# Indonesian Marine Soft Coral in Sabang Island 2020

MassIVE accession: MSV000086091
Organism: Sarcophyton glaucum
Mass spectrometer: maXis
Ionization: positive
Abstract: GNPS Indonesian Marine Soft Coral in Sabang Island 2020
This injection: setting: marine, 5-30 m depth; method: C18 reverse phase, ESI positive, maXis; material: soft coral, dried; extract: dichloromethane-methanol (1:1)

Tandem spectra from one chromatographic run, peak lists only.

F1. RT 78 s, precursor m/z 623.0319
m/z        Rel. Int.
=====================
289.9312   6
331.9441   11
351.9518   8
393.9644   20
413.9710   12
415.9664   12
455.9834   16
457.9793   5
475.9905   19
477.9863   31
540.0049   84
541.0069   9
558.0158   28
623.0315   100

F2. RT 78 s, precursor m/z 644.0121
m/z        Rel. Int.
=====================
325.2002   13
326.2085   6
327.2198   100
328.2232   29
339.1848   53
340.1899   19
341.1996   52
342.2012   6
343.2041   3
345.2332   4
357.1971   5
582.0187   3
602.0245   12
644.0117   23

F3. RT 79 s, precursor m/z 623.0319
m/z        Rel. Int.
=====================
289.9322   6
331.9450   9
351.9521   9
393.9637   23
413.9711   13
415.9665   14
455.9832   17
457.9793   6
475.9904   21
477.9865   34
540.0042   89
541.0073   10
558.0156   30
623.0317   100

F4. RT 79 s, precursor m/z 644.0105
m/z        Rel. Int.
=====================
325.2032   21
326.2093   8
327.2207   100
328.2239   22
329.2304   5
337.1677   8
339.1839   53
340.1899   13
341.1989   50
342.2046   16
343.2090   7
345.1971   5
602.0190   13
644.0124   29

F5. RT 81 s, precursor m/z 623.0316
m/z        Rel. Int.
=====================
289.9326   6
331.9439   9
351.9513   7
393.9647   18
413.9714   12
415.9668   10
455.9838   15
457.9802   5
475.9903   17
477.9859   31
540.0040   82
541.0079   9
558.0159   27
623.0318   100

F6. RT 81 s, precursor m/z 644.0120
m/z        Rel. Int.
=====================
325.2048   28
326.2053   4
327.2211   100
328.2248   26
329.2264   4
337.1690   6
339.1844   44
340.1849   13
341.2016   54
342.2040   19
343.2167   4
345.1991   4
602.0236   13
644.0087   22

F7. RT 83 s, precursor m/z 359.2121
m/z        Rel. Int.
=====================
95.0232    9
105.0434   9
143.0665   15
145.0807   12
155.0666   8
159.0969   10
171.0986   10
187.1293   11
195.0987   12
199.1293   12
201.1105   9
253.1804   9
357.1939   10
359.2101   100

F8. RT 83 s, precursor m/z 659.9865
m/z        Rel. Int.
=====================
325.2044   13
327.2197   65
328.2214   14
339.1847   19
341.1992   100
342.2009   17
343.2149   17
353.1997   21
355.1785   89
356.1802   12
357.1947   36
359.2137   61
360.2159   12
361.2262   10

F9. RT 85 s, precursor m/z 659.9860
m/z        Rel. Int.
=====================
325.2026   9
327.2186   56
339.1834   27
340.1880   16
341.1993   60
342.2039   17
343.2136   14
344.2247   10
353.1985   18
355.1803   100
356.1842   20
357.1949   33
359.2132   41
361.2260   24

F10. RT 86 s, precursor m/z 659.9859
m/z        Rel. Int.
=====================
325.2040   19
327.2199   49
339.1840   21
341.1986   55
342.2009   16
343.2177   13
353.2010   14
355.1820   100
355.2125   34
356.1824   15
357.1953   35
358.2019   22
359.2105   64
360.2142   17

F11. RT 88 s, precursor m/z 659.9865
m/z        Rel. Int.
=====================
325.2096   14
327.2174   34
339.1841   37
340.1864   17
341.1991   88
342.2010   19
343.2113   15
345.1944   41
353.1968   17
355.1802   78
357.1936   37
359.2108   100
360.2148   21
361.2274   23

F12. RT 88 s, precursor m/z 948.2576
m/z        Rel. Int.
=====================
325.2058   10
326.2089   3
327.2195   100
328.2245   19
329.2295   4
345.2310   2
644.0096   28
645.0153   3

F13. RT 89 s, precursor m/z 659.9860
m/z        Rel. Int.
=====================
325.2025   22
327.2203   57
339.1848   44
340.1885   18
341.1990   81
342.2037   20
343.2136   21
345.1934   61
353.2019   13
355.1814   100
356.1840   31
357.1964   41
359.2116   100
361.2296   33

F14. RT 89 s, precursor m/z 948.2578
m/z        Rel. Int.
=====================
325.2050   12
326.2069   3
327.2193   100
328.2234   25
329.2251   4
345.2303   4
644.0110   30
645.0151   4

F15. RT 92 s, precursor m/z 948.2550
m/z        Rel. Int.
=====================
325.2032   11
326.2051   2
327.2195   100
328.2226   32
329.2260   2
345.2333   3
644.0099   36
645.0115   4
646.0150   2

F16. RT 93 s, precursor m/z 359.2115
m/z        Rel. Int.
=====================
95.0591    13
105.0459   12
107.0559   12
119.0623   16
121.0769   10
129.0454   8
133.0794   14
143.0637   13
145.0784   13
159.0951   10
185.1163   13
197.1156   11
357.1924   18
359.2122   100

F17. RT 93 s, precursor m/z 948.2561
m/z        Rel. Int.
=====================
325.2033   11
327.2200   100
328.2240   20
329.2288   3
644.0109   32
645.0116   4

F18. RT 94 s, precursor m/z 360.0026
m/z        Rel. Int.
=====================
95.0576    55
107.0582   40
133.0786   100
143.0636   36
145.0786   36
147.0588   40
147.0951   51
157.0796   57
159.0958   58
171.0978   45
225.1112   42
299.1888   38
357.1965   39
358.2017   58

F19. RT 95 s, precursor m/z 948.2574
m/z        Rel. Int.
=====================
325.2032   10
326.2071   3
327.2200   100
328.2225   21
345.2300   3
644.0105   30
645.0207   5

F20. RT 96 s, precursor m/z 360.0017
m/z        Rel. Int.
=====================
95.0574    64
105.0441   70
108.0623   60
109.0759   100
121.0739   61
125.0732   69
133.0781   88
157.0813   63
159.0981   64
173.1142   80
253.1833   69
299.1901   74
357.1920   65
358.1992   84

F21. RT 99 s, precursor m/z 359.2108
m/z        Rel. Int.
=====================
105.0425   5
107.0611   5
121.0771   4
131.0609   5
133.0774   6
145.0795   9
157.0804   5
159.0981   6
161.0782   5
169.0807   4
185.1176   6
197.1135   9
357.1955   11
359.2112   100

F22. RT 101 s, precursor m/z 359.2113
m/z        Rel. Int.
=====================
95.0578    6
119.0606   4
121.0770   5
133.0770   4
144.0728   5
157.0810   5
159.0968   5
171.1009   4
197.1158   4
199.0983   5
215.1260   4
253.1821   4
357.1970   6
359.2104   100

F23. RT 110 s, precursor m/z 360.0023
m/z        Rel. Int.
=====================
121.0762   53
123.0944   46
133.0791   95
145.0787   100
149.1111   74
151.0916   39
156.0711   46
157.0838   52
185.1148   55
199.1332   52
253.1806   56
255.1958   63
357.1947   75
358.1998   56

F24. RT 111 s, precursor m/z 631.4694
m/z        Rel. Int.
=====================
325.2057   21
327.2204   100
328.2242   23
329.2282   4

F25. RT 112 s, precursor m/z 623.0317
m/z        Rel. Int.
=====================
289.9317   5
331.9445   11
351.9514   8
393.9643   19
413.9711   12
415.9665   12
455.9834   16
457.9782   6
475.9909   19
477.9864   32
540.0042   88
541.0064   9
558.0153   29
623.0319   100

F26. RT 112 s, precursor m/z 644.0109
m/z        Rel. Int.
=====================
325.2023   25
326.2124   7
327.2198   100
328.2231   23
337.1760   6
339.1847   48
340.1842   14
341.2007   53
342.2047   10
343.2208   7
344.2170   3
345.2373   4
602.0248   11
644.0109   23

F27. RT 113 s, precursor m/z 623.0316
m/z        Rel. Int.
=====================
289.9322   5
331.9443   10
351.9529   7
393.9642   17
413.9711   11
415.9672   11
455.9832   15
457.9800   5
475.9897   18
477.9863   33
540.0041   79
541.0056   9
558.0156   27
623.0316   100

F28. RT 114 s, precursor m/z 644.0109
m/z        Rel. Int.
=====================
325.2047   20
326.2011   8
327.2197   100
328.2249   18
329.2338   6
337.1681   7
339.1836   51
340.1857   16
341.1984   50
342.2038   11
343.2147   11
602.0196   17
622.0367   3
644.0123   32

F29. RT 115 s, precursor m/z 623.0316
m/z        Rel. Int.
=====================
289.9326   6
331.9447   11
351.9515   6
393.9633   17
413.9701   13
415.9676   10
455.9829   15
457.9791   4
475.9897   18
477.9858   28
540.0037   81
541.0065   10
558.0148   27
623.0316   100

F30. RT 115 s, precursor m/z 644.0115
m/z        Rel. Int.
=====================
325.2055   16
326.2053   3
327.2201   100
328.2229   12
337.1709   6
339.1832   44
340.1880   14
341.1998   49
342.1971   7
343.2107   3
357.1974   4
358.2008   3
602.0244   11
644.0120   27

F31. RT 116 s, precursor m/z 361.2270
m/z        Rel. Int.
=====================
93.0429    8
105.0418   5
107.0601   5
109.0751   5
119.0616   12
133.0774   6
145.0789   7
157.0800   6
159.0968   7
169.0815   5
173.1143   5
177.0694   10
359.2123   34
361.2269   100

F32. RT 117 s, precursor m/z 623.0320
m/z        Rel. Int.
=====================
289.9323   6
331.9438   9
351.9510   7
393.9639   19
413.9715   12
415.9669   11
455.9826   16
457.9799   5
475.9909   19
477.9858   32
540.0035   82
541.0055   9
558.0146   26
623.0316   100

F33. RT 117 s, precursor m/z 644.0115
m/z        Rel. Int.
=====================
325.2015   19
327.2198   100
328.2228   31
329.2245   4
337.1685   5
339.1834   56
340.1871   17
341.2001   47
342.2034   12
343.2108   5
345.2321   6
602.0168   13
622.0241   4
644.0142   28

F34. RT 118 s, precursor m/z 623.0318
m/z        Rel. Int.
=====================
289.9322   7
331.9446   11
351.9510   7
393.9645   20
413.9712   13
415.9666   12
455.9830   19
457.9792   6
475.9897   21
477.9861   34
540.0043   88
541.0064   11
558.0159   31
623.0315   100

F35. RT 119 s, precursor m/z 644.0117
m/z        Rel. Int.
=====================
325.2018   13
326.2074   8
327.2207   100
328.2224   24
329.2390   4
337.1694   5
339.1852   60
340.1876   10
341.1999   57
342.2025   10
343.2118   9
357.1971   3
602.0206   14
644.0133   21

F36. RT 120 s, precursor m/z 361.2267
m/z        Rel. Int.
=====================
93.0423    10
105.0438   14
107.0587   11
119.0613   11
133.0805   13
135.0951   13
145.0798   17
147.0948   13
157.0801   13
159.0964   11
161.1112   10
173.1130   9
359.2143   40
361.2258   100

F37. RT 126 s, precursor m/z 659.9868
m/z        Rel. Int.
=====================
325.2054   47
327.2221   74
339.1864   28
340.1849   17
341.2032   64
342.1989   22
343.2157   20
353.1955   15
355.1806   100
355.2156   34
356.1812   22
357.1937   48
359.2101   51
361.2270   68

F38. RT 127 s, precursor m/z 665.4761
m/z        Rel. Int.
=====================
325.2043   14
326.2096   5
327.2200   100
328.2230   25
329.2235   3
345.2324   3
357.1939   2
359.2100   10
360.2110   3
361.2261   78
362.2309   20
363.2356   3
622.0298   18
623.0323   3

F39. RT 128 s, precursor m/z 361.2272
m/z        Rel. Int.
=====================
105.0430   9
119.0608   13
131.0633   9
133.0774   17
145.0791   10
147.0961   11
151.0904   8
157.0794   9
161.1121   8
171.0993   9
173.1121   9
320.2486   9
359.2124   36
361.2280   100

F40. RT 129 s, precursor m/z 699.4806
m/z        Rel. Int.
=====================
339.1813   4
357.1964   2
358.1983   4
359.2101   19
360.2133   3
361.2267   100
362.2310   22
363.2405   3
381.1980   5
383.2144   3
385.1943   2
643.9997   3

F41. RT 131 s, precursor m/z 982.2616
m/z        Rel. Int.
=====================
327.2202   4
357.1956   2
359.2116   17
360.2123   3
361.2279   100
362.2309   20
363.2342   3
622.0297   2
644.0078   28
645.0123   3

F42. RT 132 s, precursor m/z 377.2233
m/z        Rel. Int.
=====================
93.0428    4
121.0770   8
133.0781   5
147.0957   4
151.0916   4
159.0991   7
163.0928   4
185.1148   7
193.0668   5
215.1274   5
275.1516   9
339.1894   4
375.2061   15
377.2224   100

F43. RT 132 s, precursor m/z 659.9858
m/z        Rel. Int.
=====================
325.2077   14
327.2197   45
339.1855   24
340.1862   11
341.1989   64
342.2011   20
343.2172   14
353.1999   16
355.1787   77
356.1856   17
357.1950   20
359.2101   100
360.2142   15
361.2291   31

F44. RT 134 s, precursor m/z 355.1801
m/z        Rel. Int.
=====================
93.0424    13
107.0583   23
111.0555   19
119.0594   14
125.0727   14
133.0782   20
149.0745   15
149.1079   13
163.0915   18
175.1270   16
177.1071   14
197.1139   14
319.2158   18
355.1787   100

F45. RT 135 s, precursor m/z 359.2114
m/z        Rel. Int.
=====================
81.0402    2
95.0581    1
107.0594   2
109.0763   1
119.0615   1
121.0777   2
133.0770   2
145.0792   2
155.0660   1
157.0788   1
159.0952   2
197.1159   1
357.1957   2
359.2113   100

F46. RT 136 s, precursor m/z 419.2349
m/z        Rel. Int.
=====================
159.0983   13
199.0468   8
225.0628   19
229.0620   10
237.0659   8
243.0739   9
257.0907   10
297.1300   8
357.1927   15
359.2116   54
360.2143   13
361.2225   30
375.1749   18
419.2344   100

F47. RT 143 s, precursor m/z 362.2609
m/z        Rel. Int.
=====================
81.0401    40
93.0428    65
95.0582    44
105.0425   43
107.0590   65
109.0750   42
119.0612   100
121.0777   48
133.0796   80
145.0778   46
147.0951   64
159.0971   74
302.2365   49
360.2124   37

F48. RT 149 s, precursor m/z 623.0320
m/z        Rel. Int.
=====================
289.9311   5
331.9453   9
351.9524   7
393.9642   18
413.9712   12
415.9674   10
455.9836   16
457.9800   5
475.9906   19
477.9855   31
540.0045   80
541.0070   9
558.0153   25
623.0324   100

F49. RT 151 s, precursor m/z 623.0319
m/z        Rel. Int.
=====================
289.9320   5
331.9448   10
351.9526   7
393.9645   18
413.9712   13
415.9671   11
455.9833   16
457.9791   5
475.9908   18
477.9858   29
540.0040   82
541.0067   10
558.0157   27
623.0318   100

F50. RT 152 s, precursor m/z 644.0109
m/z        Rel. Int.
=====================
325.2022   24
326.2089   11
327.2193   100
328.2260   31
337.1696   6
339.1820   39
340.1851   16
341.2001   60
342.2003   8
343.2114   17
345.1946   16
361.2290   5
602.0244   12
644.0105   27

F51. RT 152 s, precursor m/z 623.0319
m/z        Rel. Int.
=====================
289.9327   5
331.9441   9
351.9512   6
393.9642   18
413.9699   11
415.9684   9
455.9832   15
475.9890   18
477.9857   30
478.9844   4
540.0040   83
541.0074   8
558.0140   23
623.0322   100

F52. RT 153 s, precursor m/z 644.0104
m/z        Rel. Int.
=====================
121.0782   7
322.1597   6
325.2057   25
326.2031   13
327.2207   100
328.2239   42
337.1674   12
339.1854   70
340.1844   13
341.2003   60
342.2046   12
343.2163   38
602.0258   13
644.0129   46

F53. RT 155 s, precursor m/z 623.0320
m/z        Rel. Int.
=====================
289.9311   5
331.9444   8
351.9520   7
393.9644   17
413.9713   10
415.9664   9
455.9842   15
457.9790   6
475.9910   18
477.9861   30
540.0042   79
541.0070   9
558.0146   27
623.0317   100

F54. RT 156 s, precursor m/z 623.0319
m/z        Rel. Int.
=====================
289.9309   4
331.9442   8
351.9516   6
393.9641   17
413.9711   11
415.9661   9
455.9821   13
457.9795   5
475.9898   17
477.9857   30
540.0042   76
541.0068   8
558.0141   24
623.0312   100

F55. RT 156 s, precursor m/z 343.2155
m/z        Rel. Int.
=====================
93.0423    11
107.0593   15
119.0619   23
121.0781   14
133.0772   15
143.0633   9
145.0787   16
157.0788   11
159.0968   17
161.1127   10
171.0950   10
201.1482   11
341.2006   39
343.2154   100

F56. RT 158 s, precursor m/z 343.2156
m/z        Rel. Int.
=====================
105.0464   19
107.0592   14
110.0349   25
119.0612   16
121.0782   21
123.0968   12
133.0779   16
143.0648   12
145.0808   12
159.0956   22
161.1138   16
169.0813   15
341.1991   67
343.2149   100

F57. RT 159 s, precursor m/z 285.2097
m/z        Rel. Int.
=====================
105.0437   63
107.0594   77
119.0612   92
121.0769   44
131.0617   53
133.0770   59
143.0641   41
145.0788   78
147.0944   55
157.0806   74
159.0959   100
169.0821   39
171.0978   51
173.1138   44

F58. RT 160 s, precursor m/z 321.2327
m/z        Rel. Int.
=====================
105.0433   61
107.0593   100
109.0751   39
119.0614   60
121.0767   72
131.0623   34
133.0779   52
135.0937   45
145.0798   60
147.0948   68
149.1109   34
159.0969   58
163.0913   33
173.1144   36

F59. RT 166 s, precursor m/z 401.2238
m/z        Rel. Int.
=====================
107.0598   3
115.9333   5
119.0611   5
145.0812   3
147.0956   6
159.0966   3
161.1101   4
173.1119   3
339.1823   5
341.2002   26
342.2011   5
343.2146   9
399.2072   5
401.2234   100

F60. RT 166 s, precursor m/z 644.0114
m/z        Rel. Int.
=====================
325.2032   28
327.2196   100
328.2266   27
337.1676   5
339.1852   38
340.1866   13
341.2005   47
342.1982   5
343.2136   21
344.2175   7
345.2303   12
401.2194   5
602.0228   17
644.0155   23
